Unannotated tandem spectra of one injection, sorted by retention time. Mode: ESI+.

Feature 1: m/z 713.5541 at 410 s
peak_mz | I
:-: | :-:
713.5544 | 100
711.5758 | 2
711.5362 | 3
710.6043 | 1
710.5614 | 1
709.5639 | 1
228.2031 | 1
227.1997 | 2

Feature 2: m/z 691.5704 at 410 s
peak_mz | I
:-: | :-:
689.4913 | 4
233.1733 | 5
228.2055 | 18
227.2000 | 100
117.0881 | 6

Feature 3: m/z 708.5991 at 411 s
peak_mz | I
:-: | :-:
708.5986 | 45
706.8151 | 6
706.4788 | 8
706.1467 | 8
705.5526 | 4
705.5184 | 5
705.4741 | 5
365.1347 | 5
228.2042 | 13
227.2012 | 100
108.0821 | 5

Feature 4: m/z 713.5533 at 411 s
peak_mz | I
:-: | :-:
713.5533 | 100
711.5430 | 3
710.5999 | 2
709.6089 | 1
323.2536 | 1
228.2095 | 1
227.1999 | 1
175.1323 | 1
166.1245 | 1
117.0874 | 1

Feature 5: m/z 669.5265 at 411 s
peak_mz | I
:-: | :-:
669.5275 | 100
667.5120 | 11
666.6219 | 1
666.5414 | 2
666.5017 | 1
650.5750 | 1
611.5120 | 1
499.4052 | 1
407.3664 | 1
401.2510 | 1
399.3181 | 1
387.2563 | 1
343.2015 | 1
323.2544 | 1
303.1826 | 1
285.1695 | 1
269.2377 | 1
257.1678 | 1
255.2683 | 1
233.1706 | 1
227.2017 | 1
215.1646 | 1
215.0242 | 1
195.1459 | 1
176.1352 | 1
157.1186 | 1
155.1832 | 1
125.0951 | 1
115.0724 | 1
99.0813 | 1
91.0476 | 1

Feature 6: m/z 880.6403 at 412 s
peak_mz | I
:-: | :-:
715.5217 | 10
657.4836 | 11
600.4459 | 9
541.3897 | 13
505.3376 | 10
378.2839 | 15
367.2697 | 19
349.2609 | 27
320.2429 | 17
316.2113 | 9
292.7184 | 10
292.2221 | 12
291.7117 | 10
291.2188 | 61
287.1845 | 17
262.2007 | 26
251.1782 | 11
234.1815 | 14
233.1735 | 100
227.2020 | 22
215.1475 | 11
204.1537 | 39
195.1484 | 26
176.1343 | 10
175.1322 | 91
173.1180 | 12
166.1245 | 39
159.1362 | 13
157.1207 | 40
137.1047 | 45
117.0873 | 58
115.0709 | 42
108.0823 | 28
101.0924 | 48
99.0760 | 40
87.0384 | 14

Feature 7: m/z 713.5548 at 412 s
peak_mz | I
:-: | :-:
713.5530 | 100
711.5343 | 3
711.4261 | 1
710.5983 | 2
710.5614 | 2
709.6091 | 1
544.3967 | 1
543.3996 | 1
323.2599 | 1
228.2049 | 2
227.1994 | 1
196.1336 | 1
117.0871 | 1
115.0701 | 1

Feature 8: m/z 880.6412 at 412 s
peak_mz | I
:-: | :-:
715.5007 | 8
649.4077 | 9
599.4318 | 10
425.3070 | 10
417.2466 | 9
407.2948 | 17
349.2621 | 19
347.2420 | 11
345.2297 | 9
321.2428 | 8
320.7381 | 9
320.2432 | 10
316.2106 | 9
309.2291 | 11
291.7142 | 11
291.2186 | 37
262.7089 | 10
262.1955 | 38
233.1743 | 85
227.2006 | 22
204.1522 | 39
200.1210 | 11
195.1439 | 18
176.1357 | 10
175.1324 | 100
173.1173 | 14
166.1277 | 35
159.1365 | 15
157.1217 | 37
137.1052 | 32
117.0879 | 77
115.0717 | 47
108.0834 | 26
101.0921 | 29
99.0774 | 23
87.0400 | 22

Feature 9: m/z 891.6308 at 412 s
peak_mz | I
:-: | :-:
889.6566 | 57
889.1153 | 26
888.6118 | 83
888.0953 | 100
887.6378 | 82
853.5817 | 23
795.5519 | 33
737.5060 | 35
679.4606 | 41
677.4378 | 23
621.4134 | 33
619.4068 | 33
563.3768 | 22
561.3611 | 21
505.3375 | 26
503.3156 | 29
447.2982 | 32
445.2763 | 25
389.2557 | 33
387.2364 | 33
331.2324 | 34
291.2154 | 22
272.1788 | 38
244.1667 | 64
243.1579 | 23
235.1605 | 23
233.1728 | 43
215.1432 | 45
214.1366 | 35
186.1223 | 61
185.1143 | 35
175.1317 | 84
157.1052 | 25
117.0885 | 63
115.0722 | 40
101.0919 | 34

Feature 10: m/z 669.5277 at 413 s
peak_mz | I
:-: | :-:
669.5285 | 100
667.6359 | 1
667.5110 | 2
666.5783 | 1
666.5208 | 1
269.2448 | 1
229.2093 | 1
228.2060 | 1
227.2018 | 1
117.0862 | 1
91.0489 | 1

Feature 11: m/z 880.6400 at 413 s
peak_mz | I
:-: | :-:
657.4786 | 9
541.3948 | 17
483.3562 | 13
465.3459 | 11
425.3107 | 16
367.2704 | 14
349.2582 | 24
320.2393 | 18
309.2271 | 10
292.2178 | 11
291.7191 | 9
291.2192 | 33
287.1877 | 9
262.1956 | 43
234.1790 | 13
233.1759 | 90
231.1590 | 15
227.2013 | 11
224.1707 | 9
215.1646 | 14
204.1543 | 52
200.1215 | 20
195.1484 | 12
175.1314 | 100
173.1166 | 9
166.1258 | 34
159.1356 | 16
157.1201 | 32
137.1043 | 40
117.0879 | 88
115.0721 | 43
108.0824 | 67
101.0920 | 39
99.0760 | 33
87.0400 | 23
81.0271 | 9

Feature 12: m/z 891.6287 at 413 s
peak_mz | I
:-: | :-:
889.6550 | 50
889.1073 | 39
888.6132 | 57
888.1006 | 100
887.6025 | 84
795.5406 | 31
737.5005 | 33
735.4926 | 21
679.4576 | 37
621.4158 | 34
563.3837 | 34
561.3633 | 21
505.3393 | 35
503.3153 | 26
447.2994 | 38
387.2375 | 21
360.2467 | 22
331.2281 | 36
302.2074 | 47
291.2208 | 30
273.1868 | 58
272.1781 | 27
244.1676 | 48
235.1621 | 21
233.1739 | 49
215.1449 | 75
214.1340 | 30
206.1403 | 19
186.1216 | 43
185.1168 | 33
175.1320 | 71
159.1378 | 27
157.1194 | 27
117.0876 | 54
115.0723 | 25
101.0928 | 37

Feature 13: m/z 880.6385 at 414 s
peak_mz | I
:-: | :-:
715.5206 | 7
599.4413 | 9
541.4009 | 7
483.3506 | 13
465.3469 | 7
425.3126 | 14
417.2460 | 7
407.2979 | 14
349.2592 | 20
320.2363 | 23
309.2275 | 8
291.7196 | 10
291.2172 | 43
262.1962 | 43
251.1840 | 11
234.1781 | 10
233.1739 | 94
231.1594 | 10
224.1674 | 13
215.1634 | 8
204.1525 | 33
200.1201 | 9
195.1478 | 19
176.1339 | 14
175.1320 | 100
173.1168 | 10
166.1261 | 31
159.1356 | 13
157.1208 | 39
137.1051 | 46
117.0885 | 92
115.0722 | 45
108.0825 | 37
101.0934 | 24
99.0780 | 27
87.0392 | 20

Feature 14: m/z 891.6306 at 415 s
peak_mz | I
:-: | :-:
889.6526 | 19
888.5983 | 40
888.1003 | 100
887.5975 | 56
853.5876 | 27
795.5464 | 32
737.5034 | 33
679.4587 | 37
621.4185 | 41
563.3768 | 46
505.3373 | 30
447.2977 | 36
389.2562 | 39
387.2350 | 18
360.2519 | 26
331.2303 | 57
302.7113 | 26
302.2081 | 63
291.2205 | 22
273.1863 | 64
272.1786 | 23
244.1661 | 59
243.1563 | 25
233.1750 | 47
215.1448 | 60
206.1383 | 22
186.1229 | 60
175.1314 | 61
159.1362 | 18
157.1204 | 33
157.1024 | 25
117.0878 | 70
115.0727 | 40
101.0925 | 38
99.0770 | 33
81.0258 | 18

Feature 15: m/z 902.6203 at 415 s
peak_mz | I
:-: | :-:
902.6212 | 100
900.6448 | 12
900.1439 | 9
899.6420 | 4
899.1285 | 2
898.6606 | 2
853.5966 | 2
853.5519 | 1
795.5503 | 2
738.5094 | 1
737.5008 | 3
679.4636 | 3
621.4184 | 2
619.4144 | 1
563.3795 | 2
506.3396 | 1
505.3370 | 3
503.3211 | 1
476.3364 | 1
447.3007 | 2
389.2517 | 2
273.1920 | 3
272.1828 | 1
234.1849 | 1
233.1712 | 2
215.1628 | 1
215.1429 | 1
206.1386 | 1
186.1248 | 2
185.1163 | 1
175.1315 | 2
157.1187 | 1
157.1001 | 1
117.0897 | 3
108.0840 | 1
101.0924 | 2

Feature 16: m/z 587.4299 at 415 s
peak_mz | I
:-: | :-:
558.0128 | 5
483.3560 | 10
475.9633 | 4
425.3097 | 5
367.2716 | 19
350.2637 | 4
349.2558 | 10
313.2763 | 4
291.2196 | 18
281.2566 | 5
271.2100 | 5
251.1849 | 7
233.1747 | 38
231.1589 | 4
227.1990 | 12
224.1636 | 5
204.1535 | 11
199.1717 | 5
195.1496 | 7
177.1408 | 6
176.1336 | 8
175.1309 | 88
166.1263 | 22
157.1215 | 15
137.1048 | 70
135.1026 | 6
133.0834 | 6
117.0880 | 100
116.0775 | 7
115.0726 | 14
108.0836 | 59
102.0971 | 5
101.0901 | 13
99.0775 | 27
87.0396 | 20
79.0602 | 14

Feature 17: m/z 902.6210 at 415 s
peak_mz | I
:-: | :-:
902.6211 | 100
900.6481 | 16
900.1405 | 14
899.6755 | 3
899.6395 | 3
899.1328 | 2
898.6714 | 1
891.6326 | 1
853.5673 | 1
795.5408 | 2
738.5027 | 1
737.5031 | 2
680.4644 | 1
679.4617 | 2
622.4166 | 1
621.4229 | 2
619.4061 | 1
563.3785 | 1
561.3640 | 1
506.3389 | 1
505.3412 | 1
447.2971 | 2
389.2550 | 1
360.2498 | 1
309.2285 | 1
302.2058 | 1
273.1851 | 1
244.1653 | 1
233.1761 | 1
215.1604 | 1
206.1417 | 1
186.1229 | 2
175.1313 | 2
157.1170 | 1
117.0890 | 2
101.0920 | 1

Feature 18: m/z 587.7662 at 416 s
peak_mz | I
:-: | :-:
586.0538 | 9
585.5034 | 6
585.4766 | 6
558.0153 | 8
427.3112 | 4
425.3095 | 13
411.3636 | 14
368.2766 | 8
367.2484 | 4
291.2163 | 13
234.1846 | 4
233.1745 | 35
224.1705 | 6
215.1668 | 6
176.1340 | 7
175.1313 | 53
166.1282 | 17
157.1190 | 21
139.0726 | 4
137.1033 | 30
118.0920 | 14
117.0886 | 100
115.0726 | 17
108.0828 | 71
101.0923 | 18
101.0593 | 5
99.0755 | 23
87.0398 | 14

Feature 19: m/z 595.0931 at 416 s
peak_mz | I
:-: | :-:
593.5253 | 14
563.3710 | 16
506.3460 | 17
505.3323 | 34
503.3247 | 30
448.3019 | 18
447.2974 | 30
389.2535 | 32
371.2447 | 14
308.2658 | 14
307.2612 | 82
292.2186 | 13
291.2189 | 14
273.1882 | 14
264.1801 | 15
263.2390 | 12
244.1643 | 25
233.1712 | 34
224.1759 | 17
215.1465 | 42
195.8015 | 50
195.1515 | 33
186.1221 | 16
177.1176 | 14
175.1319 | 74
166.1268 | 71
157.1203 | 21
137.1054 | 59
117.0870 | 82
115.0720 | 18
108.0828 | 100
101.0915 | 18
99.0761 | 23
87.0400 | 21
83.0805 | 13
81.0248 | 18

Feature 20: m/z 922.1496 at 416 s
peak_mz | I
:-: | :-:
911.6313 | 33
892.6419 | 48
892.1324 | 37
891.6318 | 47
853.5762 | 39
795.5368 | 67
738.5125 | 26
737.4940 | 65
735.4904 | 29
680.4562 | 27
679.4583 | 60
621.4255 | 44
563.3827 | 81
505.3305 | 44
447.8028 | 27
447.2964 | 58
418.7922 | 32
407.3095 | 33
389.2556 | 73
360.2518 | 29
331.2279 | 100
302.7150 | 37
302.2091 | 99
291.2186 | 31
273.1866 | 43
244.1677 | 96
235.1634 | 35
233.1765 | 87
215.1447 | 79
186.1228 | 84
175.1302 | 60
157.1191 | 52
157.1003 | 56
117.0871 | 87
101.0934 | 40
99.0769 | 27

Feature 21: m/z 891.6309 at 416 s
peak_mz | I
:-: | :-:
888.6006 | 41
888.0981 | 61
887.5973 | 33
853.5839 | 35
795.5435 | 51
737.5034 | 51
680.4608 | 22
679.4604 | 50
621.4160 | 60
619.4031 | 26
563.3784 | 43
505.3354 | 49
447.2962 | 61
389.2607 | 36
360.2515 | 34
331.7335 | 24
331.2283 | 58
302.7103 | 37
302.2080 | 90
291.2175 | 30
273.1875 | 89
244.1659 | 100
235.1609 | 24
233.1745 | 56
215.1447 | 89
206.1405 | 31
186.1232 | 82
175.1321 | 78
159.1365 | 26
157.1213 | 44
157.1004 | 29
117.0876 | 87
115.0729 | 31
101.0916 | 50
99.0769 | 45
87.0403 | 27

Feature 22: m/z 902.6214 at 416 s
peak_mz | I
:-: | :-:
902.6222 | 100
900.6462 | 14
900.1439 | 12
899.6655 | 2
899.1261 | 1
892.1283 | 1
854.5923 | 1
853.5877 | 1
796.5522 | 1
795.5455 | 1
737.4943 | 2
680.4683 | 1
679.4491 | 1
621.4227 | 2
564.3836 | 1
563.3760 | 2
505.3336 | 1
503.3121 | 1
447.2921 | 2
389.2501 | 3
360.2518 | 1
331.2327 | 2
302.7087 | 1
302.2113 | 1
291.2186 | 1
244.1685 | 1
233.1741 | 1
215.1431 | 1
186.1228 | 3
175.1312 | 1
157.1217 | 1
117.0892 | 1
115.0739 | 1
101.0929 | 1
99.0749 | 1
87.0398 | 1

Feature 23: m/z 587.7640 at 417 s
peak_mz | I
:-: | :-:
586.0500 | 15
585.4470 | 4
558.0126 | 8
484.3511 | 5
483.3546 | 5
425.3104 | 12
411.3644 | 16
407.3011 | 6
367.2735 | 9
349.2611 | 6
333.2060 | 6
309.2261 | 5
292.2157 | 5
291.2208 | 17
234.1770 | 7
233.1748 | 62
227.2024 | 10
215.1649 | 13
204.1528 | 13
195.1532 | 9
176.1354 | 9
175.1326 | 95
166.1253 | 21
157.1209 | 21
137.1045 | 44
118.0900 | 12
117.0884 | 100
115.0724 | 33
108.0829 | 82
101.0931 | 15
99.0770 | 24
87.0406 | 17

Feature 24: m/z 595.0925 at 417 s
peak_mz | I
:-: | :-:
592.5108 | 16
564.3528 | 15
506.3415 | 14
505.3353 | 33
447.2997 | 19
390.2594 | 14
389.2525 | 18
331.7372 | 19
331.2027 | 28
307.2625 | 17
273.1874 | 38
264.1800 | 18
244.1618 | 21
235.1585 | 17
233.1761 | 82
224.1699 | 24
215.1458 | 41
206.1366 | 15
204.1514 | 22
196.1403 | 20
195.8062 | 44
195.1474 | 36
186.1246 | 41
177.1179 | 16
176.7899 | 15
176.1332 | 20
175.1318 | 100
166.1262 | 70
157.1197 | 40
137.1039 | 78
117.0876 | 78
115.0701 | 16
108.0831 | 78
99.0775 | 55
87.0399 | 23
81.0271 | 37

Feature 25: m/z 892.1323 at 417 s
peak_mz | I
:-: | :-:
888.0955 | 18
853.5825 | 32
795.5431 | 44
738.5013 | 20
737.5009 | 46
679.4600 | 59
622.4197 | 17
621.4178 | 52
564.3803 | 16
563.3788 | 46
505.3350 | 45
476.3369 | 16
447.2973 | 47
389.2569 | 47
360.2506 | 30
331.2285 | 53
302.7098 | 26
302.2090 | 83
291.2187 | 20
273.1875 | 87
264.1832 | 17
244.1661 | 91
235.1612 | 20
233.1745 | 57
215.1452 | 90
206.1401 | 25
186.1228 | 100
175.1311 | 89
159.1368 | 25
157.1208 | 46
157.1022 | 28
117.0884 | 74
115.0727 | 24
101.0927 | 35
99.0767 | 36
87.0397 | 15

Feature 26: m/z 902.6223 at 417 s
peak_mz | I
:-: | :-:
902.6210 | 100
900.6404 | 12
900.1431 | 10
899.6886 | 1
899.6243 | 1
899.1414 | 1
891.6318 | 1
853.5726 | 2
796.5516 | 1
795.5437 | 2
737.4930 | 2
680.4557 | 1
679.4581 | 1
677.4396 | 1
621.4207 | 3
564.3975 | 1
563.3831 | 2
505.3352 | 1
503.3210 | 1
447.2974 | 1
389.2556 | 2
331.7276 | 1
331.2220 | 1
302.2096 | 2
273.1895 | 2
244.1627 | 2
233.1733 | 1
227.2073 | 1
215.1442 | 3
206.1402 | 2
186.1222 | 2
175.1332 | 2
157.1225 | 1
157.1007 | 1
117.0854 | 1
87.0419 | 1

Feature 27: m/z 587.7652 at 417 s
peak_mz | I
:-: | :-:
586.0502 | 11
558.0182 | 8
483.3569 | 5
425.3111 | 10
411.3609 | 6
407.2968 | 4
367.2777 | 8
309.2216 | 5
291.2156 | 5
262.2004 | 4
251.1891 | 6
234.1806 | 7
233.1745 | 31
231.1636 | 5
227.2007 | 33
215.1662 | 5
204.1551 | 5
195.1459 | 5
175.1305 | 81
173.1171 | 5
166.1271 | 35
157.1214 | 13
137.1045 | 35
118.0919 | 9
117.0886 | 100
115.0705 | 16
109.0888 | 4
108.0824 | 71
99.0769 | 19
87.0390 | 19
79.0596 | 5

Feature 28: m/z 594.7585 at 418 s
peak_mz | I
:-: | :-:
592.4727 | 12
591.4871 | 12
591.4659 | 11
564.3593 | 12
563.3706 | 12
505.3303 | 30
447.2955 | 22
390.2538 | 11
389.2514 | 23
341.3412 | 12
313.2003 | 14
307.2594 | 18
302.7123 | 15
291.2174 | 11
273.1891 | 24
253.8466 | 13
253.1964 | 13
233.1734 | 43
224.1698 | 16
215.1492 | 47
206.1412 | 19
195.8017 | 18
195.1474 | 17
186.1220 | 43
177.1179 | 27
175.1310 | 62
166.1253 | 49
159.1342 | 12
157.1219 | 16
137.1056 | 53
117.0882 | 42
115.0736 | 23
108.0829 | 100
101.0918 | 15
99.0762 | 45
87.0387 | 17

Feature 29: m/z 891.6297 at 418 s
peak_mz | I
:-: | :-:
853.5839 | 27
796.5435 | 15
795.5432 | 47
738.5032 | 23
737.5031 | 46
680.4612 | 18
679.4598 | 50
622.4210 | 14
621.4196 | 50
563.3771 | 44
505.3394 | 44
447.2958 | 41
418.2948 | 16
389.2598 | 39
360.2481 | 26
331.7309 | 21
331.2290 | 52
302.7101 | 31
302.2076 | 65
291.2169 | 24
273.1880 | 100
264.1825 | 16
244.1655 | 88
233.1740 | 62
215.1455 | 71
206.1389 | 20
186.1237 | 67
175.1312 | 65
159.1367 | 23
157.1204 | 41
157.1019 | 32
117.0881 | 74
115.0725 | 21
101.0925 | 51
99.0769 | 33
87.0400 | 19

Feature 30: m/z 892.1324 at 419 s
peak_mz | I
:-: | :-:
853.5814 | 37
795.5417 | 52
738.5082 | 25
737.4991 | 64
680.4639 | 21
679.4591 | 60
621.4185 | 57
619.4029 | 19
563.3783 | 40
506.3396 | 20
505.3374 | 52
448.2988 | 18
447.2935 | 65
418.2951 | 22
389.2553 | 38
360.2526 | 18
331.2276 | 57
302.7109 | 23
302.2092 | 60
291.2160 | 31
273.1881 | 75
264.1805 | 18
244.1658 | 100
235.1581 | 20
233.1738 | 62
215.1459 | 64
206.1392 | 17
186.1231 | 81
175.1313 | 72
159.1346 | 17
157.1212 | 43
157.1012 | 24
117.0879 | 65
115.0728 | 28
101.0920 | 36
99.0765 | 59

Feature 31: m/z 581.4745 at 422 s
peak_mz | I
:-: | :-:
581.4750 | 100
579.4661 | 3
579.4189 | 1
558.0089 | 1
544.5164 | 1
414.3827 | 1
413.3931 | 1
412.3698 | 2
411.3629 | 11
395.3681 | 1
290.2800 | 1
263.2392 | 1
228.2046 | 1
189.1091 | 1
173.1237 | 1

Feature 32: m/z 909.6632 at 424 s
peak_mz | I
:-: | :-:
905.6646 | 11
905.1205 | 10
657.4903 | 10
541.3864 | 11
523.3822 | 10
483.3465 | 11
475.2953 | 10
425.3086 | 10
407.3037 | 18
367.2740 | 12
320.2404 | 21
309.2235 | 17
292.2234 | 10
291.7190 | 16
291.2188 | 42
262.1982 | 21
234.1812 | 16
233.1770 | 100
231.1574 | 14
215.1627 | 11
206.1372 | 12
204.1518 | 39
200.1226 | 17
195.1460 | 23
175.1320 | 96
166.1257 | 29
159.1378 | 16
158.1247 | 11
157.1196 | 45
137.1047 | 39
117.0884 | 75
115.0725 | 37
108.0819 | 26
101.0928 | 28
99.0771 | 21
87.0392 | 27

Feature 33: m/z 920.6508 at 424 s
peak_mz | I
:-: | :-:
918.6818 | 28
918.6241 | 21
918.1254 | 29
917.6797 | 47
917.6215 | 60
917.1204 | 100
916.6205 | 87
795.5380 | 23
793.5245 | 21
737.5043 | 28
735.4814 | 25
679.4698 | 30
621.4087 | 22
619.4001 | 23
563.3785 | 27
505.3338 | 22
447.2977 | 29
445.2751 | 36
387.2392 | 22
331.2247 | 33
302.2103 | 39
301.2003 | 23
291.2200 | 31
273.1823 | 50
272.1793 | 27
244.1668 | 50
233.1740 | 39
214.1370 | 30
186.1223 | 33
175.1312 | 50
159.1358 | 41
157.1209 | 45
117.0880 | 49
115.0724 | 48
101.0941 | 31
99.0769 | 39

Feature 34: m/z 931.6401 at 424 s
peak_mz | I
:-: | :-:
931.6388 | 100
929.6757 | 17
929.1580 | 11
928.6509 | 5
928.1548 | 5
927.6802 | 3
927.5814 | 2
911.6309 | 2
853.6044 | 2
795.5499 | 4
737.5009 | 4
679.4591 | 5
622.4135 | 3
621.4052 | 3
619.4001 | 3
564.3885 | 4
563.3759 | 2
561.3705 | 3
505.3354 | 4
447.2915 | 5
331.2171 | 3
302.2053 | 2
291.2163 | 2
273.1859 | 3
233.1719 | 3
214.1381 | 2
186.1208 | 3
185.1128 | 2
177.1163 | 3
175.1323 | 6
157.1208 | 3
117.0863 | 3
115.0743 | 4
101.0908 | 2
99.0748 | 3
81.0272 | 3

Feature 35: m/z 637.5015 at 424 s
peak_mz | I
:-: | :-:
637.5024 | 100
635.5161 | 14
635.4736 | 5
635.3923 | 2
634.5330 | 3
634.4888 | 4
619.0916 | 3
617.5151 | 2
614.2907 | 2
582.4970 | 2
423.3647 | 8
408.3539 | 2
395.2781 | 3
385.1331 | 3
382.7426 | 2
361.2375 | 2
353.2746 | 3
318.3167 | 3
312.2755 | 2
307.1931 | 2
301.2111 | 3
291.2339 | 2
278.2435 | 4
262.2008 | 3
239.0552 | 2
227.2390 | 2
227.2007 | 7
227.1612 | 3
217.0434 | 3
195.1333 | 2
151.1477 | 3
139.1409 | 3
133.0835 | 3
117.0858 | 2
109.0985 | 2
87.0398 | 3

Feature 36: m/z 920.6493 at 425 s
peak_mz | I
:-: | :-:
918.6919 | 25
918.1306 | 26
917.6834 | 53
917.6227 | 56
917.1246 | 100
916.6129 | 58
795.5406 | 30
737.5006 | 21
679.4567 | 23
563.3827 | 23
505.3465 | 18
503.3221 | 18
447.2952 | 23
389.2715 | 22
360.2497 | 22
331.2315 | 23
302.2083 | 41
301.2002 | 17
273.1870 | 37
272.1782 | 29
264.1857 | 19
244.1669 | 50
243.1579 | 28
233.1743 | 29
215.1448 | 35
214.1361 | 19
186.1239 | 41
185.1163 | 28
175.1321 | 84
159.1357 | 22
157.1203 | 29
117.0885 | 51
115.0726 | 33
101.0923 | 31
99.0758 | 31
87.0404 | 19

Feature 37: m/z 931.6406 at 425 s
peak_mz | I
:-: | :-:
931.6414 | 100
929.6697 | 19
929.1556 | 8
928.6552 | 8
928.1506 | 3
911.6306 | 2
853.6003 | 2
796.5426 | 2
795.5396 | 3
737.5137 | 2
703.5240 | 2
680.4641 | 2
679.4598 | 4
622.4240 | 2
621.4108 | 2
620.3995 | 2
619.3969 | 2
563.4083 | 2
563.3731 | 3
505.3305 | 2
447.2953 | 2
445.2761 | 2
389.2498 | 2
331.2204 | 2
273.1851 | 2
258.1602 | 2
234.1813 | 2
233.1758 | 3
215.1539 | 2
186.1229 | 2
185.1241 | 2
177.1185 | 2
175.1281 | 2
157.1200 | 3
156.0940 | 2
117.0888 | 4

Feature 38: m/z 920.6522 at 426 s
peak_mz | I
:-: | :-:
918.6879 | 28
918.1284 | 20
917.6804 | 58
917.6231 | 69
917.1199 | 98
916.6182 | 100
795.5379 | 28
737.5042 | 27
679.4596 | 30
677.4459 | 20
621.4163 | 37
619.4053 | 19
563.3773 | 34
505.3367 | 33
503.3176 | 25
447.3025 | 20
389.2519 | 21
360.2498 | 25
331.2303 | 29
302.2068 | 61
291.2203 | 23
273.1871 | 75
272.1778 | 27
244.1644 | 46
243.1564 | 28
233.1762 | 36
215.1439 | 58
186.1247 | 44
185.1171 | 32
175.1319 | 62
159.1367 | 24
157.1200 | 29
117.0889 | 71
115.0727 | 26
101.0925 | 41
99.0770 | 20

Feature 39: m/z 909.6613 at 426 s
peak_mz | I
:-: | :-:
541.3947 | 8
483.3579 | 12
425.3094 | 8
407.3018 | 16
367.2723 | 7
350.2623 | 10
349.2592 | 18
320.2380 | 15
309.2254 | 8
291.7165 | 8
291.2166 | 36
287.1802 | 8
262.1969 | 43
258.1653 | 10
233.1740 | 73
231.1580 | 10
229.1439 | 7
224.1700 | 11
215.1658 | 10
206.1379 | 10
204.1534 | 21
200.1209 | 12
195.1465 | 23
175.1326 | 100
173.1162 | 11
166.1273 | 17
159.1349 | 16
157.1195 | 18
137.1034 | 36
133.0835 | 8
117.0884 | 62
115.0727 | 39
108.0830 | 34
101.0920 | 26
99.0776 | 32
87.0390 | 23

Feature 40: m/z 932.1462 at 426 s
peak_mz | I
:-: | :-:
932.1441 | 100
930.6357 | 47
930.1729 | 7
929.6630 | 13
929.1570 | 10
928.6557 | 6
928.1531 | 4
854.5865 | 2
796.5396 | 2
795.5320 | 3
737.4964 | 4
679.4564 | 3
621.4250 | 4
563.3786 | 2
505.3359 | 2
447.2901 | 3
389.2499 | 4
331.2219 | 2
302.2050 | 2
273.1872 | 4
233.1741 | 3
186.1215 | 2
157.1137 | 3
118.0902 | 2
115.0718 | 3
99.0760 | 2
87.0392 | 2

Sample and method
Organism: Homo sapiens
Instrument: maXis
Material: skin
Clinical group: healthy
Study: DrugMetabolism
Keywords: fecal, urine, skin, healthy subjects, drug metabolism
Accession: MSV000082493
